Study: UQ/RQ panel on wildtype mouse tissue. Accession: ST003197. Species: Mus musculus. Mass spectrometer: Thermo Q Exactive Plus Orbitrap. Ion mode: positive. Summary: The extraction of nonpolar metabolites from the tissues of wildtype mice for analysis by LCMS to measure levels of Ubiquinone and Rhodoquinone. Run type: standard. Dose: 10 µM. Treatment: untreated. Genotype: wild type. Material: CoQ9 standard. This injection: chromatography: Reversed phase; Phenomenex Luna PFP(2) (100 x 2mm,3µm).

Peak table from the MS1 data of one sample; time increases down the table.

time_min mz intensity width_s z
10.11 605.5 9.6e3 1 -
10.14 629.6 1.9e4 11 -
10.14 909.5 1.1e4 2 -
10.14 604.5 7.4e3 10 -
10.14 787.6 9.3e3 2 -
10.15 612.2 8.9e3 13 -
10.15 603.5 1.5e4 2 -
10.16 909.5 1.1e4 2 -
10.17 702.4 1.2e4 2 1
10.17 787.6 8.7e3 6 -
10.18 603.5 1.3e4 2 -
10.19 603.5 1.4e4 1 -
10.21 603.5 1.2e4 2 1
10.21 909.5 9.4e3 1 -
10.21 605.5 8.7e3 1 -
10.22 815.7 1.6e4 10 -
10.22 909.5 9.5e3 1 1
10.22 605.5 8.4e3 1 -
10.24 610.2 1.8e4 3 -
10.25 761.6 1.3e4 15 -
10.25 909.5 1.0e4 1 -
10.25 628.5 2.7e4 57 -
10.25 603.5 1.3e4 2 -
10.25 612.2 8.9e3 10 -
10.26 760.6 2.3e4 15 -
10.27 603.5 1.3e4 1 -
10.27 909.5 8.6e3 1 -
10.27 605.5 1.1e4 2 -
10.28 610.2 1.6e4 2 -
10.28 752.5 7.3e3 19 -
10.29 758.6 1.2e4 22 -
10.29 648.5 2.2e4 2 -
10.29 605.5 8.9e3 2 -
10.30 603.5 1.3e4 2 -
10.30 787.6 1.0e4 11 -
10.30 909.5 1.1e4 1 -
10.32 603.5 1.5e4 1 -
10.32 708.5 2.0e4 28 -
10.32 680.5 1.3e4 11 1
10.33 909.5 8.7e3 1 -
10.34 610.2 1.5e4 4 -
10.35 603.5 1.4e4 6 -
10.35 605.5 8.8e3 2 -
10.35 761.6 1.3e4 4 -
10.36 610.2 1.4e4 2 -
10.36 836.5 1.2e4 12 -
10.37 814.6 9.2e3 6 -
10.37 909.5 1.0e4 3 -
10.38 605.5 8.7e3 3 -
10.39 644.5 7.5e3 7 -
10.40 909.5 1.1e4 2 -
10.40 648.5 2.3e4 2 -
10.41 766.5 1.1e4 13 1
10.42 620.4 1.2e4 19 -
10.44 610.2 1.6e4 4 -
10.44 611.2 1.1e4 22 -
10.45 665.5 1.2e4 30 -
10.45 644.5 8.9e3 10 -
10.45 649.5 7.3e3 1 -
10.46 605.5 7.3e3 1 -
10.46 612.2 8.6e3 3 -
10.46 836.5 1.2e4 6 -
10.47 605.5 8.4e3 1 -
10.47 815.7 2.0e4 46 -
10.47 603.5 1.1e4 1 -
10.48 680.5 1.2e4 7 -
10.48 909.5 9.0e3 5 -
10.48 766.5 9.1e3 6 -
10.48 605.5 1.0e4 1 -
10.49 610.2 1.5e4 5 -
10.49 814.6 7.4e3 3 -
10.49 761.6 1.2e4 9 -
10.49 612.2 9.0e3 4 -
10.50 909.5 9.0e3 1 -
10.50 605.5 8.1e3 1 -
10.51 634.5 1.1e4 17 -
10.52 791.6 7.0e3 35 -
10.52 603.5 1.1e4 7 -
10.52 909.5 1.0e4 1 -
10.54 814.6 7.8e3 2 -
10.55 605.5 7.4e3 1 -
10.56 787.6 9.8e3 2 -
10.57 909.5 9.1e3 3 -
10.57 605.5 8.2e3 2 1
10.58 702.4 7.0e3 6 -
10.58 909.5 8.0e3 1 -
10.58 758.6 1.2e4 17 -
10.59 685.4 9.1e3 2 -
10.60 909.5 1.1e4 1 -
10.61 612.2 9.4e3 13 -
10.61 603.5 1.0e4 1 -
10.62 669.4 7.6e3 2 -
10.62 766.5 9.0e3 7 -
10.63 787.6 8.8e3 16 -
10.64 603.5 1.1e4 1 1
10.64 766.5 1.1e4 17 -
10.64 909.5 9.1e3 1 -
10.64 605.5 9.0e3 4 -
10.65 761.6 1.1e4 18 -
10.66 603.5 1.1e4 4 -
10.66 909.5 8.4e3 1 -
10.67 813.7 7.1e3 13 -
10.68 909.5 8.9e3 2 -
10.68 605.5 9.2e3 2 1
10.68 752.5 7.1e3 7 -
10.70 702.5 8.4e3 4 -
10.71 610.2 1.7e4 14 -
10.72 909.5 9.3e3 2 -
10.72 814.6 7.2e3 4 -
10.73 605.5 7.7e3 1 -
10.74 611.2 1.1e4 16 -
10.74 910.5 7.1e3 24 -
10.75 648.5 2.3e4 2 1
10.75 605.5 7.7e3 2 -
10.76 603.5 1.1e4 2 1
10.76 909.5 9.2e3 3 -
10.76 760.6 2.3e4 35 -
10.77 836.5 1.2e4 38 -
10.78 605.5 7.2e3 2 -
10.78 814.6 7.3e3 2 -
10.81 601.5 8.2e3 3 1
10.81 909.5 7.9e3 1 -
10.81 605.5 8.9e3 2 -
10.82 686.2 1.2e4 56 -
10.84 814.6 7.7e3 6 -
10.84 909.5 1.0e4 2 -
10.86 761.6 1.1e4 7 -
10.86 909.5 7.6e3 2 -
10.87 603.5 1.1e4 4 1
10.88 605.5 7.8e3 1 -
10.89 909.5 8.3e3 1 -
10.89 603.5 1.0e4 4 -
10.92 909.5 7.8e3 1 -
10.92 644.5 9.4e3 24 -
10.94 909.5 7.5e3 1 -
10.95 909.5 7.8e3 4 -
10.97 684.2 2.0e4 65 -
10.98 649.5 7.7e3 2 -
10.99 672.5 7.5e3 3 -
10.99 686.2 1.2e4 30 -
10.99 603.5 1.1e4 6 -
11.02 909.5 8.1e3 2 -
11.02 702.4 8.9e3 4 -
11.03 761.6 1.1e4 11 -
11.03 605.5 7.1e3 5 1
11.05 685.4 9.0e3 1 -
11.06 909.5 9.0e3 1 1
11.08 909.5 8.5e3 1 -
11.09 603.5 9.3e3 1 -
11.10 909.5 8.2e3 1 -
11.11 603.5 1.2e4 2 -
11.11 909.5 7.4e3 1 1
11.13 909.5 8.8e3 2 -
11.16 648.5 2.8e4 2 1
11.16 909.5 8.2e3 1 -
11.17 909.5 8.8e3 1 -
11.20 909.5 7.1e3 2 -
11.21 605.5 7.1e3 3 -
11.21 787.6 9.2e3 9 -
11.26 605.5 7.1e3 1 -
11.27 909.5 8.4e3 1 -
11.27 836.5 1.0e4 20 -
11.30 909.5 9.0e3 2 -
11.32 603.5 1.0e4 2 -
11.33 909.5 8.5e3 1 -
11.33 605.5 7.3e3 3 -
11.34 603.5 1.1e4 1 1
11.35 761.6 1.1e4 16 -
11.36 603.5 1.0e4 6 -
11.38 909.5 9.0e3 3 -
11.41 909.5 7.9e3 2 -
11.43 909.5 7.4e3 2 -
11.46 836.5 9.9e3 1 -
11.48 909.5 7.3e3 2 -
